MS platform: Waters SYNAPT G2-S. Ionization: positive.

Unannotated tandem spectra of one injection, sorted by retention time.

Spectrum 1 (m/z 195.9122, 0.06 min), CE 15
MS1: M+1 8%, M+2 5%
55.0132 <507>  72.9390 <641>  74.9376 <283>
87.0000 <297>  95.9245 <283>  113.0977 <597>
116.8529 <507>  118.1496 <313>  118.9218 <249>
120.9534 <597>  121.0664 <910>  138.9651 <224>
140.1453 <209>  143.9568 <999>  152.1038 <343>
156.9610 <775>  156.9741 <268>  160.9982 <283>
179.0473 <671>  182.0107 <388>

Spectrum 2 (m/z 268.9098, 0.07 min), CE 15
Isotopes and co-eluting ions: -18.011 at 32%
55.9352 <522>  97.1006 <569>  115.8882 <338>
131.9655 <461>  136.0661 <307>  139.8641 <292>
148.8974 <415>  148.9225 <261>  149.9078 <323>
155.8620 <553>  156.8873 <369>  160.9241 <246>
166.9344 <645>  167.0795 <261>  168.9191 <815>
171.8535 <415>  172.8593 <353>  172.9111 <446>
182.9329 <292>  189.8671 <369>  191.8993 <384>
193.8669 <328>  193.8721 <487>  194.8935 <461>
197.1137 <338>  198.9322 <246>  199.9198 <321>
208.9042 <338>  209.8725 <553>  210.8799 <999>
212.8652 <492>  212.8858 <323>  214.1538 <353>
224.8350 <338>  228.8707 <338>  265.8241 <261>

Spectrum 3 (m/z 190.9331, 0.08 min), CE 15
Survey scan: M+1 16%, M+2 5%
115.9353 <103>  132.9001 <64>  132.9052 <232>
150.9151 <158>  151.9102 <81>  160.9632 <999>
168.9247 <210>

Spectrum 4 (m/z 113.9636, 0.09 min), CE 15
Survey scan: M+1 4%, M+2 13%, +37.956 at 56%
74.9366 <999>

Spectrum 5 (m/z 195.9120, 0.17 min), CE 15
71.8947 <535>  101.8813 <638>  133.9106 <535>
137.9470 <500>  138.9641 <678>  144.1490 <999>
150.0915 <892>  158.9012 <856>  163.9492 <820>
174.9881 <500>  181.0243 <749>  188.8548 <606>
192.9210 <714>

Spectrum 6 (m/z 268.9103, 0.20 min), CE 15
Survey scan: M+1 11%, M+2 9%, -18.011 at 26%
72.9378 <278>  113.9647 <254>  119.0346 <166>
132.9017 <366>  134.9426 <189>  139.8622 <220>
149.9053 <419>  150.9162 <833>  155.8576 <376>
158.8480 <222>  177.8999 <200>  185.8789 <366>
188.0066 <255>  192.8554 <166>  206.8440 <189>
209.8740 <211>  210.8819 <999>  212.8702 <178>
228.8928 <166>  248.9003 <266>

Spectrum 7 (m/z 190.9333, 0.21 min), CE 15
107.9556 <164>  124.9523 <146>  131.9638 <216>
132.9042 <999>  134.9385 <215>  150.9188 <239>
152.9052 <127>  168.9269 <104>

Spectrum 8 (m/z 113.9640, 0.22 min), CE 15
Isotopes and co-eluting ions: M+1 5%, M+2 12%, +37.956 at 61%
72.9360 <999>

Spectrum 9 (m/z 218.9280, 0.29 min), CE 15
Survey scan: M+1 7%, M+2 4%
105.0693 <381>  118.9220 <426>  128.0613 <407>
136.9207 <740>  150.9298 <500>  151.9250 <906>
165.0672 <351>  166.9598 <537>  168.9237 <278>
178.0501 <308>  182.1411 <999>  193.1013 <278>

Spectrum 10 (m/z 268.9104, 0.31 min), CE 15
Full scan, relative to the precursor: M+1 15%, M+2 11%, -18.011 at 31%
84.9592 <305>  88.9762 <241>  91.8732 <194>
113.9662 <189>  123.0697 <421>  125.1140 <410>
132.9029 <873>  134.1100 <200>  145.9124 <263>
151.8358 <263>  155.8549 <292>  157.0823 <252>
168.0686 <197>  168.9259 <200>  172.0760 <252>
174.8977 <210>  176.0667 <207>  180.1009 <284>
182.0501 <337>  182.9330 <210>  191.9247 <442>
192.8706 <673>  192.9130 <379>  193.8703 <410>
195.9135 <389>  205.1136 <209>  207.0558 <210>
210.8804 <999>  212.8844 <305>  220.1699 <368>
228.8940 <358>  237.0192 <294>  243.9299 <231>
248.0156 <347>  254.0518 <210>  259.1510 <294>

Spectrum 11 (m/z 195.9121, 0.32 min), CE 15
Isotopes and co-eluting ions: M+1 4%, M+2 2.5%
78.1117 <999>  118.9226 <321>  138.9500 <222>
138.9592 <234>  156.9728 <255>  167.9976 <493>

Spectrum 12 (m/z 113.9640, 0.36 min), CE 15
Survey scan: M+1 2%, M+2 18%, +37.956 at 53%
96.9631 <999>

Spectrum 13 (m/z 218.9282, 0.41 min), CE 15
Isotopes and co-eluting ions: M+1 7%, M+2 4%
72.9374 <253>  118.9185 <337>  118.9277 <349>
120.9419 <265>  128.0611 <301>  131.9150 <445>
133.9126 <999>  143.0699 <373>  144.9093 <301>
150.9118 <313>  156.8917 <180>  158.9037 <276>
165.8133 <337>  168.9281 <277>  177.0483 <241>
206.0913 <180>  206.9981 <180>

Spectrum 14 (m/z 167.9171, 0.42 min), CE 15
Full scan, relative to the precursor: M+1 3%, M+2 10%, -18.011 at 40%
93.0578 <656>  99.9440 <999>  112.9526 <624>
130.9801 <624>

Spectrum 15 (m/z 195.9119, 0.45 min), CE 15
101.9900 <397>  117.9346 <235>  120.9517 <970>
122.1088 <999>  136.9226 <220>  138.9642 <353>
140.8954 <393>  140.9627 <338>  156.8902 <220>
162.8762 <441>  165.8725 <382>  178.9319 <426>
189.9064 <441>

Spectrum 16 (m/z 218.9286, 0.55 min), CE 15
71.9288 <442>  82.9831 <852>  120.9555 <295>
122.9863 <573>  130.9046 <573>  132.9026 <604>
133.0761 <311>  136.9225 <999>  137.9191 <622>
140.8754 <360>  142.9265 <393>  147.0634 <393>
148.9084 <262>  150.9164 <360>  151.9211 <311>
154.9410 <344>  158.9432 <590>  164.9247 <393>
168.8880 <377>  168.9194 <246>  171.1897 <246>
194.9244 <328>  196.8677 <262>  200.1856 <393>
204.0826 <770>

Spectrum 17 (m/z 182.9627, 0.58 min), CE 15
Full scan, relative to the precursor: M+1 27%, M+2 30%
51.0598 <161>  57.9360 <161>  77.9415 <230>
82.9807 <172>  83.9834 <494>  84.0797 <230>
84.9446 <172>  97.0476 <390>  97.9698 <861>
98.9795 <287>  100.0026 <207>  107.0617 <356>
108.9604 <321>  126.9723 <999>  132.9010 <264>
136.9876 <321>  140.1352 <539>  140.9124 <632>
144.9532 <230>  149.9274 <574>  160.9259 <172>
162.2132 <276>  165.9238 <161>  166.9279 <172>
168.2020 <253>  170.0298 <413>

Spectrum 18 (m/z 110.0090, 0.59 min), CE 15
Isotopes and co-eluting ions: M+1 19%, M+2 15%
83.0611 <999>

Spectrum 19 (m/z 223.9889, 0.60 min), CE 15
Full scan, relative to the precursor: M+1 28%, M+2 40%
64.9725 <88>  82.9823 <126>  84.9805 <183>
98.9770 <398>  100.9756 <116>  108.9627 <999>
109.9617 <312>  110.0695 <90>  110.9584 <179>
116.9921 <128>  128.9697 <132>  129.1019 <138>
132.9007 <96>  133.9048 <92>  137.9177 <95>
138.9642 <88>  138.9746 <173>  140.9122 <415>
144.8629 <130>  149.9077 <102>  154.9294 <102>
154.9670 <183>  155.9287 <92>  158.9257 <119>
161.9591 <187>  162.9210 <109>  163.9377 <121>
168.9082 <140>  174.9782 <166>  176.9119 <173>
180.9153 <88>  182.9599 <100>  182.9649 <207>
184.9624 <98>  185.9684 <133>  204.9546 <104>

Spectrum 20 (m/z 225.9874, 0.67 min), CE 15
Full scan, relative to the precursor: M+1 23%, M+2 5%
78.0287 <385>  84.9794 <313>  90.9776 <180>
110.0707 <999>  141.0699 <241>  149.9711 <445>
155.9695 <493>  156.9646 <277>  163.2081 <277>
185.0766 <275>

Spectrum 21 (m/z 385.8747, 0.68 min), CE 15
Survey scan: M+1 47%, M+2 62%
90.9775 <494>  90.9975 <162>  99.1126 <274>
164.9199 <209>  191.0813 <999>  200.8139 <295>
203.0719 <187>  226.1201 <274>  253.0485 <900>
257.9791 <307>  280.7889 <154>  281.2147 <362>
310.2253 <274>  318.9391 <362>  321.0339 <187>
327.1383 <165>  357.1294 <165>

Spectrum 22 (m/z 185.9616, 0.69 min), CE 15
64.9616 <359>  67.0550 <819>  84.0814 <692>
85.0863 <999>  130.0854 <999>

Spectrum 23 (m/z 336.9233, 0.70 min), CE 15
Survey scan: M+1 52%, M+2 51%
90.9768 <28>  156.0515 <23>  157.0116 <74>
164.9308 <48>  171.9371 <32>  180.0945 <24>
183.8950 <37>  186.9115 <497>  189.0731 <29>
191.0154 <24>  199.9960 <39>  200.0377 <31>
200.0432 <128>  202.0480 <22>  202.8861 <999>
204.8812 <101>  205.9159 <21>  208.2417 <21>
210.2133 <73>  220.9004 <28>  222.0225 <34>
253.0699 <32>  270.8707 <33>  270.8782 <23>
271.0746 <44>  302.1838 <28>

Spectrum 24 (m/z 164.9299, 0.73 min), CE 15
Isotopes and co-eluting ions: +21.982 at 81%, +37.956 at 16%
83.9985 <859>  95.0595 <511>  102.9426 <999>
125.0246 <581>  125.8330 <465>  164.9272 <418>

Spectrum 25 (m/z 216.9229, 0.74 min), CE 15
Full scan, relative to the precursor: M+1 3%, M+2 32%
104.8791 <212>  112.0402 <333>  138.0520 <524>
138.0556 <241>  159.0526 <999>  177.0641 <711>
186.1033 <227>  198.9808 <635>

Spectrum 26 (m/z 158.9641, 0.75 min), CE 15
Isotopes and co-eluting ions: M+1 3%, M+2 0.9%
77.3243 <627>  85.0304 <999>  103.0405 <646>

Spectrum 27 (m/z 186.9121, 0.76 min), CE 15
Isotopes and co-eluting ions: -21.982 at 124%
84.0441 <479>  116.0521 <354>  126.0935 <999>
130.0641 <312>  130.0857 <414>  144.1413 <687>

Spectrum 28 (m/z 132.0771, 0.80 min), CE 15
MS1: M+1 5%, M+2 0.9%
115.7025 <999>  123.1366 <478>

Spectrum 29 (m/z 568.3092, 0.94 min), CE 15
70.0643 <999>  130.0639 <509>  154.9700 <879>
155.9750 <462>  164.9862 <432>  179.9411 <724>
186.9122 <632>  200.1055 <632>  203.0843 <465>
203.0905 <499>  213.8706 <771>  245.9221 <539>
247.8988 <432>  258.0649 <432>  272.1409 <647>
283.0291 <987>  285.9659 <478>  300.8564 <601>
305.0274 <616>  307.0817 <586>  310.6822 <524>
313.8698 <616>  319.7321 <462>  327.8290 <493>
332.9735 <539>  337.1849 <802>  343.9084 <771>
362.1990 <570>  368.9395 <693>  371.8725 <447>
406.9200 <478>  412.7090 <447>  426.2330 <432>
530.1683 <432>  538.3048 <493>  562.6494 <910>

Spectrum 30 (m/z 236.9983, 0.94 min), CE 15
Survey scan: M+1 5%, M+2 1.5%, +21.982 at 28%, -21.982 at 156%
110.0970 <389>  110.9513 <444>  128.1090 <554>
132.9000 <518>  132.9882 <481>  136.8920 <888>
136.9189 <389>  136.9312 <980>  143.9724 <647>
146.9673 <592>  151.8942 <684>  151.9238 <388>
152.9048 <351>  152.9995 <351>  154.9042 <278>
156.8996 <407>  164.0387 <426>  164.9311 <351>
170.0836 <647>  174.1839 <296>  176.9523 <296>
177.9201 <600>  179.9097 <407>  179.9744 <385>
192.0642 <351>  202.8804 <555>  206.9231 <296>
208.0866 <999>  236.9995 <350>
